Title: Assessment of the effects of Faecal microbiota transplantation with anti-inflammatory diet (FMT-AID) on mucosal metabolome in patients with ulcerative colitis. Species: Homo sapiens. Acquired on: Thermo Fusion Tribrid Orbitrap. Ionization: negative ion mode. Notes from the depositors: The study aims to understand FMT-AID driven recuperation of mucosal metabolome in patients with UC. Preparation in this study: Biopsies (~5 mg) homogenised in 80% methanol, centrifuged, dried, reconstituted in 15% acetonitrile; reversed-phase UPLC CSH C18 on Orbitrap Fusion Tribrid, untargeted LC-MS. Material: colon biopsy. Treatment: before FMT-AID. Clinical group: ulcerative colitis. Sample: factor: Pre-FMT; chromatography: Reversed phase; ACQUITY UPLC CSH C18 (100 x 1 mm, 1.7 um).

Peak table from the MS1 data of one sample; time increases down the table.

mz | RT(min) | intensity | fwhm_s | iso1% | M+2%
157.8723 | 3.84 | 1.4e4 | 35 | - | -
211.9181 | 3.84 | 1.3e4 | 9 | - | -
294.1102 | 3.84 | 1.3e4 | 9 | - | -
221.9471 | 3.87 | 1.4e5 | 26 | - | -
122.0246 | 3.87 | 1.1e5 | 133 | - | -
139.0166 | 3.87 | 8.3e4 | 35 | - | -
415.0282 | 3.87 | 7.5e4 | 26 | - | -
418.9803 | 3.87 | 7.1e4 | 16 | - | -
305.0186 | 3.87 | 5.8e4 | 31 | - | -
372.9746 | 3.87 | 5.3e4 | 14 | - | -
404.9993 | 3.87 | 5.2e4 | 26 | - | -
410.0329 | 3.87 | 5.2e4 | 12 | - | -
668.1115 | 3.87 | 4.8e4 | 14 | - | -
466.9901 | 3.87 | 4.1e4 | 33 | - | -
695.0890 | 3.87 | 3.9e4 | 17 | - | -
194.9058 | 3.87 | 3.6e4 | 104 | - | -
513.9455 | 3.87 | 3.4e4 | 30 | 39 | -
491.9635 | 3.87 | 3.2e4 | 26 | - | -
440.9623 | 3.87 | 3.2e4 | 16 | - | -
568.3115 | 3.87 | 3.0e4 | 14 | - | -
541.9461 | 3.87 | 2.2e4 | 26 | - | -
209.9690 | 3.87 | 2.1e4 | 68 | - | -
384.9967 | 3.87 | 2.0e4 | 28 | - | -
441.9710 | 3.87 | 1.9e4 | 21 | - | -
236.8864 | 3.87 | 1.8e4 | 87 | - | -
160.0615 | 3.87 | 1.7e4 | 9 | - | -
587.0307 | 3.87 | 1.6e4 | 95 | - | -
86.7599 | 3.87 | 1.4e4 | 14 | - | -
124.0074 | 3.87 | 1.4e4 | 16 | - | -
358.0188 | 3.87 | 1.3e4 | 14 | - | -
628.0574 | 3.87 | 1.2e4 | 54 | - | -
489.2329 | 3.89 | 7.2e4 | 14 | 18 | -
347.0277 | 3.89 | 3.9e4 | 26 | - | -
187.1089 | 3.89 | 2.6e4 | 10 | - | -
105.9604 | 3.89 | 2.2e4 | 44 | - | -
558.3270 | 3.89 | 1.8e4 | 14 | - | -
440.0222 | 3.89 | 1.3e4 | 7 | - | -
166.0145 | 3.92 | 1.8e5 | 92 | - | -
403.0496 | 3.92 | 1.7e5 | 16 | - | -
317.1000 | 3.92 | 6.4e4 | 14 | - | -
406.9928 | 3.92 | 4.7e4 | 16 | - | -
325.0330 | 3.95 | 1.7e5 | 16 | - | -
397.0326 | 3.95 | 9.9e4 | 12 | - | -
625.1255 | 3.95 | 9.0e4 | 9 | 23 | -
352.0521 | 3.95 | 8.2e4 | 14 | - | -
182.0462 | 3.95 | 7.5e4 | 11 | - | -
387.0241 | 3.95 | 7.3e4 | 14 | - | -
637.1048 | 3.95 | 6.1e4 | 14 | - | -
461.9778 | 3.95 | 4.7e4 | 52 | - | -
593.1149 | 3.95 | 3.5e4 | 7 | - | -
381.0554 | 3.95 | 3.4e4 | 11 | - | -
410.0020 | 3.95 | 2.9e4 | 11 | - | -
91.0051 | 3.95 | 2.7e4 | 42 | - | -
434.0969 | 3.95 | 2.2e4 | 7 | - | -
657.0637 | 3.95 | 2.2e4 | 7 | - | -
620.1341 | 3.95 | 1.9e4 | 7 | - | -
336.0592 | 3.95 | 1.7e4 | 11 | - | -
385.0106 | 3.98 | 1.7e5 | 11 | 10 | -
366.9998 | 3.98 | 1.6e5 | 11 | - | -
588.0675 | 3.98 | 1.5e5 | 7 | 22 | -
268.0717 | 3.98 | 1.3e5 | 14 | - | -
598.1522 | 3.98 | 1.2e5 | 7 | - | -
633.1217 | 3.98 | 1.1e5 | 7 | - | -
635.0819 | 3.98 | 9.7e4 | 7 | - | -
393.0736 | 3.98 | 9.3e4 | 11 | 13 | -
313.0801 | 3.98 | 6.7e4 | 9 | - | -
825.2206 | 3.98 | 6.0e4 | 7 | - | -
343.0905 | 3.98 | 5.2e4 | 7 | - | -
66.7683 | 3.98 | 5.0e4 | 11 | - | -
619.1089 | 3.98 | 4.7e4 | 7 | - | -
268.0669 | 3.98 | 4.7e4 | 7 | - | -
66.7689 | 3.98 | 4.4e4 | 9 | - | -
591.1114 | 3.98 | 4.3e4 | 11 | - | -
357.1064 | 3.98 | 3.8e4 | 9 | - | -
460.1159 | 3.98 | 3.5e4 | 11 | - | -
633.1354 | 3.98 | 3.4e4 | 7 | - | -
399.0262 | 3.98 | 2.8e4 | 9 | - | -
205.0356 | 3.98 | 2.7e4 | 25 | - | -
653.0925 | 3.98 | 2.7e4 | 7 | - | -
381.0675 | 3.98 | 2.7e4 | 9 | - | -
641.0566 | 3.98 | 2.2e4 | 9 | - | -
331.0674 | 3.98 | 2.1e4 | 9 | - | -
586.1440 | 4.01 | 2.5e5 | 7 | 16 | 27
267.0827 | 4.01 | 2.4e5 | 11 | - | -
572.1491 | 4.01 | 1.9e5 | 7 | 23 | -
611.1837 | 4.01 | 1.5e5 | 7 | - | -
630.1338 | 4.01 | 1.2e5 | 11 | 23 | -
283.0825 | 4.01 | 8.9e4 | 9 | - | -
613.1631 | 4.01 | 8.9e4 | 7 | - | -
648.1327 | 4.01 | 5.4e4 | 7 | - | -
150.0422 | 4.01 | 5.3e4 | 7 | - | -
400.0213 | 4.01 | 4.4e4 | 9 | - | -
302.1363 | 4.01 | 2.3e4 | 9 | - | -
481.1358 | 4.01 | 2.0e4 | 11 | - | -
407.0988 | 4.01 | 1.7e4 | 7 | - | -
318.0620 | 4.04 | 2.3e5 | 9 | 8 | -
399.1170 | 4.04 | 2.0e5 | 7 | - | -
345.0811 | 4.04 | 1.4e5 | 9 | - | -
380.0529 | 4.04 | 9.5e4 | 9 | - | -
427.0082 | 4.04 | 8.2e4 | 9 | - | -
235.0828 | 4.04 | 5.8e4 | 7 | - | -
479.9847 | 4.04 | 4.9e4 | 14 | - | -
380.0619 | 4.04 | 4.8e4 | 12 | - | -
610.1272 | 4.04 | 3.7e4 | 12 | - | -
340.0439 | 4.04 | 3.4e4 | 11 | - | -
418.0604 | 4.04 | 3.4e4 | 11 | - | -
640.1371 | 4.04 | 2.7e4 | 7 | - | -
147.0664 | 4.04 | 1.9e4 | 16 | - | -
199.0226 | 4.07 | 9.1e4 | 7 | - | -
87.0451 | 4.07 | 8.4e4 | 7 | - | -
275.9578 | 4.07 | 5.2e4 | 7 | - | -
213.9578 | 4.07 | 4.6e4 | 7 | - | -
230.9604 | 4.07 | 4.6e4 | 7 | - | -
113.0244 | 4.07 | 4.0e4 | 17 | - | -
110.0248 | 4.07 | 2.5e4 | 30 | - | -
520.2429 | 4.07 | 1.4e4 | 11 | - | -
114.0561 | 4.07 | 1.4e4 | 21 | - | -
192.0338 | 4.10 | 2.2e5 | 17 | - | -
240.0517 | 4.10 | 9.1e4 | 28 | - | -
418.0309 | 4.10 | 8.3e4 | 16 | - | -
372.9746 | 4.10 | 5.4e4 | 16 | - | -
440.0127 | 4.10 | 2.8e4 | 16 | - | -
408.9516 | 4.10 | 2.1e4 | 30 | - | -
532.1912 | 4.10 | 2.1e4 | 7 | - | -
440.0218 | 4.10 | 1.7e4 | 19 | - | -
321.0618 | 4.10 | 1.5e4 | 9 | - | -
208.9341 | 4.10 | 1.3e4 | 12 | - | -
175.0249 | 4.10 | 1.3e4 | 21 | - | -
275.0655 | 4.13 | 1.8e5 | 7 | - | -
313.0401 | 4.13 | 1.7e5 | 10 | - | -
419.9888 | 4.13 | 9.1e4 | 16 | - | -
146.0611 | 4.13 | 6.3e4 | 7 | - | -
418.9804 | 4.13 | 6.3e4 | 16 | - | -
144.0455 | 4.13 | 6.0e4 | 9 | - | -
649.0696 | 4.13 | 5.0e4 | 9 | - | -
161.9357 | 4.13 | 3.3e4 | 14 | - | -
313.5420 | 4.13 | 2.9e4 | 9 | - | -
352.0008 | 4.13 | 2.9e4 | 7 | - | -
411.1896 | 4.13 | 2.8e4 | 9 | - | -
215.1404 | 4.13 | 2.7e4 | 12 | - | -
320.0526 | 4.13 | 2.3e4 | 16 | - | -
158.0459 | 4.13 | 1.8e4 | 16 | - | -
164.8955 | 4.13 | 1.5e4 | 16 | - | -
394.9564 | 4.13 | 1.2e4 | 14 | - | -
218.0495 | 4.16 | 1.8e5 | 5 | - | -
159.9391 | 4.16 | 7.8e4 | 16 | - | -
412.2575 | 4.16 | 5.7e4 | 10 | - | -
194.9060 | 4.16 | 4.2e4 | 16 | - | -
404.0156 | 4.16 | 3.3e4 | 16 | - | -
261.9787 | 4.16 | 3.2e4 | 7 | - | -
714.3812 | 4.16 | 3.0e4 | 7 | - | -
211.0016 | 4.16 | 2.7e4 | 25 | - | -
409.1375 | 4.16 | 2.6e4 | 7 | - | -
441.9707 | 4.16 | 2.6e4 | 17 | - | -
153.8686 | 4.16 | 2.4e4 | 14 | - | -
317.0457 | 4.16 | 2.3e4 | 10 | - | -
173.0092 | 4.16 | 2.3e4 | 16 | - | -
238.9132 | 4.16 | 1.9e4 | 14 | - | -
391.9012 | 4.16 | 1.7e4 | 16 | - | -
641.1343 | 4.16 | 1.6e4 | 26 | - | -
408.1531 | 4.16 | 1.5e4 | 16 | - | -
158.9410 | 4.16 | 1.4e4 | 16 | - | -
204.9425 | 4.16 | 1.4e4 | 16 | - | -
173.0456 | 4.16 | 1.3e4 | 25 | - | -
421.9873 | 4.16 | 1.2e4 | 10 | - | -
369.1311 | 4.19 | 1.3e5 | 9 | 17 | -
324.0325 | 4.19 | 9.0e4 | 17 | - | -
260.0239 | 4.19 | 8.6e4 | 16 | - | -
186.9038 | 4.19 | 7.8e4 | 14 | - | -
446.9660 | 4.19 | 7.2e4 | 17 | - | -
410.0323 | 4.19 | 5.7e4 | 14 | - | -
164.9475 | 4.19 | 5.7e4 | 16 | - | -
445.0082 | 4.19 | 5.6e4 | 17 | - | -
740.1894 | 4.19 | 5.5e4 | 10 | 26 | -
668.1115 | 4.19 | 4.7e4 | 17 | - | -
360.9715 | 4.19 | 4.0e4 | 16 | - | -
261.8515 | 4.19 | 3.9e4 | 16 | - | -
196.8851 | 4.19 | 3.5e4 | 23 | - | -
352.8543 | 4.19 | 3.4e4 | 12 | - | -
101.9337 | 4.19 | 3.4e4 | 115 | - | -
440.9623 | 4.19 | 3.1e4 | 14 | - | -
171.9470 | 4.19 | 3.0e4 | 14 | - | -
173.4678 | 4.19 | 2.7e4 | 78 | - | -
452.1688 | 4.19 | 2.6e4 | 10 | - | -
453.0767 | 4.19 | 2.3e4 | 14 | - | -
189.0671 | 4.19 | 2.1e4 | 7 | - | -
194.9244 | 4.19 | 2.0e4 | 16 | - | -
291.8656 | 4.19 | 1.7e4 | 10 | - | -
209.9688 | 4.19 | 1.7e4 | 38 | - | -
213.8800 | 4.19 | 1.7e4 | 14 | - | -
448.9652 | 4.19 | 1.6e4 | 16 | - | -
275.9191 | 4.19 | 1.4e4 | 17 | - | -
142.9249 | 4.19 | 1.3e4 | 9 | - | -
251.0789 | 4.22 | 2.5e5 | 5 | - | -
239.9033 | 4.22 | 2.4e5 | 16 | - | -
221.9470 | 4.22 | 2.3e5 | 16 | - | -
173.9263 | 4.22 | 1.8e5 | 16 | - | -
285.9090 | 4.22 | 1.5e5 | 16 | - | -
497.1148 | 4.22 | 1.5e5 | 7 | - | -
158.9785 | 4.22 | 1.2e5 | 16 | 13 | 16
225.8975 | 4.22 | 1.1e5 | 16 | - | -
130.9442 | 4.22 | 1.1e5 | 25 | - | -
465.1040 | 4.22 | 1.0e5 | 7 | - | -
242.9438 | 4.22 | 7.2e4 | 14 | - | -
492.1231 | 4.22 | 7.2e4 | 7 | - | -
164.9569 | 4.22 | 7.1e4 | 29 | - | -
142.9139 | 4.22 | 6.9e4 | 14 | - | -
437.0100 | 4.22 | 6.7e4 | 14 | - | -
303.9140 | 4.22 | 6.6e4 | 16 | - | -
391.0162 | 4.22 | 6.6e4 | 57 | - | -
248.9608 | 4.22 | 6.2e4 | 12 | - | -
192.9289 | 4.22 | 6.2e4 | 16 | - | -
233.9311 | 4.22 | 6.1e4 | 17 | - | -
445.9577 | 4.22 | 6.1e4 | 16 | - | -
415.0281 | 4.22 | 5.8e4 | 14 | - | -
241.8828 | 4.22 | 5.5e4 | 16 | - | -
369.5908 | 4.22 | 5.4e4 | 10 | 24 | -
355.2357 | 4.22 | 5.1e4 | 7 | - | -
163.8974 | 4.22 | 4.9e4 | 12 | - | -
229.8745 | 4.22 | 4.9e4 | 16 | - | -
295.0940 | 4.22 | 4.8e4 | 5 | - | -
335.8915 | 4.22 | 4.6e4 | 16 | - | -
255.8225 | 4.22 | 4.4e4 | 16 | - | -
257.8196 | 4.22 | 4.4e4 | 16 | - | -
197.9025 | 4.22 | 4.2e4 | 16 | - | -
164.9273 | 4.22 | 4.2e4 | 16 | - | -
371.9016 | 4.22 | 4.0e4 | 14 | - | -
275.8802 | 4.22 | 3.9e4 | 16 | - | -
472.2532 | 4.22 | 3.9e4 | 9 | - | -
347.0281 | 4.22 | 3.8e4 | 12 | - | -
119.9075 | 4.22 | 3.7e4 | 12 | - | -
404.9993 | 4.22 | 3.6e4 | 17 | - | -
101.9411 | 4.22 | 3.5e4 | 16 | - | -
227.8946 | 4.22 | 3.4e4 | 16 | - | -
117.9191 | 4.22 | 3.4e4 | 16 | - | -
184.9160 | 4.22 | 3.2e4 | 12 | - | -
157.0119 | 4.22 | 3.1e4 | 12 | - | -
430.9930 | 4.22 | 3.1e4 | 14 | - | -
143.9328 | 4.22 | 3.1e4 | 16 | - | -
445.0175 | 4.22 | 3.1e4 | 19 | - | -
449.0978 | 4.22 | 3.1e4 | 17 | - | -
414.0435 | 4.22 | 3.0e4 | 21 | - | -
191.9463 | 4.22 | 3.0e4 | 16 | - | -
353.8967 | 4.22 | 2.8e4 | 12 | - | -
215.8686 | 4.22 | 2.8e4 | 14 | - | -
219.8455 | 4.22 | 2.7e4 | 16 | - | -
307.8910 | 4.22 | 2.6e4 | 14 | - | -
465.1748 | 4.22 | 2.6e4 | 9 | - | -
310.9316 | 4.22 | 2.6e4 | 12 | - | -
265.8514 | 4.22 | 2.5e4 | 14 | - | -
166.9986 | 4.22 | 2.5e4 | 33 | - | -
176.8749 | 4.22 | 2.5e4 | 14 | - | -
466.9900 | 4.22 | 2.4e4 | 14 | - | -
309.1097 | 4.22 | 2.3e4 | 7 | - | -
252.9166 | 4.22 | 2.3e4 | 16 | - | -
278.8288 | 4.22 | 2.3e4 | 14 | - | -
628.0716 | 4.22 | 2.2e4 | 14 | - | -
226.9662 | 4.22 | 2.2e4 | 14 | - | -
260.9168 | 4.22 | 2.2e4 | 16 | - | -
226.9181 | 4.22 | 2.1e4 | 14 | - | -
513.9453 | 4.22 | 2.1e4 | 12 | - | -
491.9634 | 4.22 | 2.0e4 | 14 | - | -
201.9062 | 4.22 | 2.0e4 | 14 | - | -
418.0974 | 4.22 | 2.0e4 | 26 | - | -
363.0355 | 4.22 | 1.9e4 | 19 | - | -
231.8715 | 4.22 | 1.9e4 | 12 | - | -
351.1315 | 4.22 | 1.8e4 | 10 | - | -
236.9267 | 4.22 | 1.8e4 | 14 | - | -
432.0178 | 4.22 | 1.7e4 | 14 | - | -
309.8704 | 4.22 | 1.7e4 | 14 | - | -
690.0934 | 4.22 | 1.7e4 | 14 | - | -
296.9999 | 4.22 | 1.7e4 | 17 | - | -
155.8656 | 4.22 | 1.7e4 | 14 | - | -
372.1073 | 4.22 | 1.6e4 | 31 | - | -
289.8860 | 4.22 | 1.6e4 | 14 | - | -
315.8340 | 4.22 | 1.6e4 | 14 | - | -
165.8944 | 4.22 | 1.6e4 | 12 | - | -
364.0271 | 4.22 | 1.5e4 | 16 | - | -
280.8259 | 4.22 | 1.4e4 | 9 | - | -
130.9836 | 4.22 | 1.4e4 | 16 | - | -
178.8805 | 4.22 | 1.4e4 | 17 | - | -
189.9316 | 4.22 | 1.4e4 | 14 | - | -
177.9031 | 4.22 | 1.4e4 | 17 | - | -
237.9079 | 4.22 | 1.4e4 | 17 | - | -
130.9365 | 4.22 | 1.4e4 | 17 | - | -
462.9444 | 4.22 | 1.3e4 | 12 | - | -
325.8626 | 4.22 | 1.3e4 | 16 | - | -
277.8769 | 4.22 | 1.3e4 | 10 | - | -
199.8995 | 4.22 | 1.3e4 | 10 | - | -
426.9809 | 4.22 | 1.3e4 | 12 | - | -
422.9545 | 4.22 | 1.2e4 | 17 | - | -
475.1326 | 4.25 | 1.6e5 | 7 | - | -
320.0724 | 4.25 | 7.2e4 | 7 | - | -
231.0444 | 4.25 | 6.9e4 | 9 | - | -
257.0781 | 4.25 | 6.3e4 | 5 | - | -
315.0839 | 4.25 | 5.7e4 | 7 | - | -
332.0740 | 4.25 | 5.6e4 | 7 | - | -
258.9162 | 4.25 | 4.5e4 | 21 | - | -
488.2006 | 4.25 | 3.3e4 | 5 | - | -
180.8995 | 4.25 | 3.1e4 | 19 | - | -
217.8656 | 4.25 | 2.5e4 | 12 | - | -
137.0355 | 4.25 | 2.3e4 | 9 | - | -
197.8079 | 4.25 | 2.0e4 | 17 | - | -
267.8483 | 4.25 | 1.9e4 | 12 | - | -
188.9331 | 4.25 | 1.4e4 | 19 | - | -
140.0116 | 4.27 | 9.5e4 | 10 | - | -
146.0456 | 4.27 | 9.2e4 | 9 | - | -
124.0071 | 4.27 | 6.0e4 | 9 | - | -
160.8418 | 4.27 | 3.7e4 | 16 | - | -
358.0186 | 4.27 | 2.2e4 | 21 | - | -
228.0641 | 4.27 | 2.0e4 | 5 | - | -
384.9963 | 4.27 | 1.9e4 | 16 | - | -
306.0577 | 4.27 | 1.6e4 | 12 | - | -
289.0677 | 4.27 | 1.4e4 | 12 | - | -
433.1227 | 4.30 | 6.0e4 | 9 | - | -
401.1119 | 4.30 | 2.8e4 | 7 | - | -
145.0615 | 4.30 | 2.7e4 | 7 | - | -
183.8482 | 4.30 | 1.9e4 | 17 | - | -
151.0258 | 4.30 | 1.8e4 | 19 | - | -
279.0984 | 4.33 | 7.4e4 | 10 | - | -
428.1308 | 4.33 | 2.1e4 | 7 | - | -
486.2204 | 4.36 | 7.2e4 | 9 | - | -
495.1844 | 4.36 | 2.0e4 | 12 | - | -
474.0729 | 4.42 | 2.3e5 | 9 | 22 | -
310.0017 | 4.42 | 2.0e5 | 10 | 10 | 19
428.0674 | 4.42 | 1.3e5 | 9 | - | -
593.1467 | 4.42 | 1.1e5 | 7 | - | -
294.0294 | 4.42 | 9.7e4 | 9 | - | -
300.0462 | 4.42 | 9.4e4 | 9 | - | -
429.0758 | 4.42 | 9.3e4 | 9 | - | -
147.0448 | 4.42 | 6.3e4 | 9 | - | -
431.0755 | 4.42 | 5.1e4 | 9 | - | -
299.9729 | 4.42 | 3.8e4 | 12 | - | -
362.0169 | 4.42 | 3.1e4 | 10 | - | -
538.0530 | 4.42 | 3.0e4 | 9 | - | -
248.0328 | 4.42 | 2.9e4 | 9 | - | -
377.9894 | 4.42 | 2.8e4 | 12 | - | -
542.0603 | 4.42 | 2.7e4 | 7 | - | -
418.0388 | 4.42 | 2.6e4 | 9 | - | -
368.0337 | 4.42 | 2.6e4 | 9 | - | -
249.0490 | 4.42 | 2.5e4 | 9 | - | -
480.0293 | 4.42 | 2.4e4 | 7 | - | -
497.0632 | 4.42 | 2.3e4 | 7 | - | -
318.1491 | 4.42 | 2.2e4 | 9 | - | -
222.0301 | 4.42 | 1.9e4 | 9 | - | -
496.0550 | 4.42 | 1.8e4 | 7 | - | -
308.0064 | 4.42 | 1.7e4 | 9 | - | -
298.9651 | 4.42 | 1.6e4 | 9 | - | -
419.0471 | 4.42 | 1.6e4 | 7 | - | -
479.1894 | 4.42 | 1.5e4 | 7 | - | -
308.9939 | 4.45 | 1.6e5 | 10 | 8 | -
245.1141 | 4.45 | 9.6e4 | 7 | - | -
354.9994 | 4.45 | 8.4e4 | 10 | - | -
246.9939 | 4.45 | 5.6e4 | 9 | - | -
351.0049 | 4.45 | 5.0e4 | 9 | - | -
217.1190 | 4.45 | 4.2e4 | 16 | - | -
278.0518 | 4.45 | 3.5e4 | 9 | - | -
536.2110 | 4.45 | 2.7e4 | 9 | - | -
265.0040 | 4.45 | 2.3e4 | 10 | - | -
376.9813 | 4.45 | 2.1e4 | 10 | - | -
358.9764 | 4.45 | 2.0e4 | 10 | - | -
395.1569 | 4.45 | 1.7e4 | 7 | - | -
360.9560 | 4.45 | 1.4e4 | 9 | - | -
180.0663 | 4.45 | 1.4e4 | 7 | - | -
270.1458 | 4.45 | 1.3e4 | 7 | - | -
129.0190 | 4.48 | 1.4e5 | 9 | - | -
404.9819 | 4.48 | 2.7e4 | 10 | - | -
85.0292 | 4.48 | 2.1e4 | 12 | - | -
422.9869 | 4.48 | 1.9e4 | 14 | - | -
616.0908 | 4.51 | 2.8e4 | 9 | - | -
446.1415 | 4.51 | 2.7e4 | 10 | - | -
289.9440 | 4.51 | 2.0e4 | 10 | - | -
320.0730 | 4.51 | 1.3e4 | 14 | - | -
376.1182 | 4.53 | 2.3e5 | 9 | 13 | -
274.0931 | 4.53 | 1.0e5 | 9 | - | -
300.1814 | 4.53 | 5.6e4 | 7 | - | -
398.1002 | 4.53 | 2.6e4 | 10 | - | -
418.1942 | 4.53 | 2.6e4 | 10 | - | -
696.2599 | 4.53 | 2.1e4 | 14 | - | -
183.8480 | 4.53 | 1.8e4 | 36 | - | -
351.0555 | 4.56 | 3.1e4 | 7 | - | -
157.8718 | 4.56 | 1.5e4 | 12 | - | -
190.0506 | 4.56 | 1.4e4 | 9 | - | -
437.5822 | 4.59 | 6.9e4 | 9 | 38 | -
609.1078 | 4.59 | 2.4e4 | 7 | - | -
409.1364 | 4.59 | 1.9e4 | 9 | - | -
181.0717 | 4.62 | 9.5e4 | 365 | - | -
422.0258 | 4.62 | 6.9e4 | 7 | - | -
139.0162 | 4.62 | 2.5e4 | 17 | - | -
301.1515 | 4.62 | 2.4e4 | 10 | - | -
302.1179 | 4.62 | 2.1e4 | 10 | - | -
426.0687 | 4.62 | 2.0e4 | 14 | - | -
402.1994 | 4.62 | 1.9e4 | 10 | - | -
366.1304 | 4.65 | 6.0e4 | 7 | - | -
242.0854 | 4.65 | 4.8e4 | 9 | - | -
445.5798 | 4.65 | 3.4e4 | 16 | - | -
274.9560 | 4.65 | 1.8e4 | 16 | - | -
278.1144 | 4.65 | 1.5e4 | 7 | - | -
291.9586 | 4.65 | 1.2e4 | 16 | - | -
192.0333 | 4.68 | 1.9e5 | 21 | - | -
